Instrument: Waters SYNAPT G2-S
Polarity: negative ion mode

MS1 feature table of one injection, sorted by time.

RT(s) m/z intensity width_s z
170 245.405 8.1e2 5 -
170 245.514 7.3e2 20 -
170 291.135 5.1e2 9 -
170 774.996 4.2e2 10 -
170 459.025 3.8e2 6 -
170 204.067 3.6e2 8 -
170 362.165 2.8e2 16 -
170 284.966 2.6e2 27 -
170 489.067 2.5e2 14 -
170 907.155 2.3e2 5 -
171 253.051 2.7e3 4 -
171 293.016 2.3e3 8 1
171 132.045 1.3e3 13 -
171 332.118 9.3e2 18 -
171 275.024 8.8e2 8 -
171 245.489 8.1e2 24 -
171 187.134 8.0e2 6 -
171 202.108 7.7e2 8 -
171 243.125 7.3e2 8 -
171 268.992 7.1e2 26 -
171 328.966 6.9e2 18 -
171 245.510 6.6e2 15 -
171 245.140 5.8e2 21 -
171 245.321 4.2e2 11 -
171 394.074 4.0e2 6 -
171 245.194 3.9e2 17 -
171 245.117 3.8e2 12 -
171 245.373 3.7e2 5 -
171 395.136 3.2e2 5 -
171 445.211 2.8e2 10 -
171 187.038 2.8e2 24 -
171 517.014 2.4e2 12 -
171 290.107 2.0e2 7 -
171 344.938 1.7e2 5 -
172 549.163 2.0e3 3 -
172 373.152 1.5e3 4 -
172 446.995 9.1e2 9 -
172 251.104 6.8e2 4 -
172 647.200 6.5e2 6 1
172 503.083 6.1e2 5 -
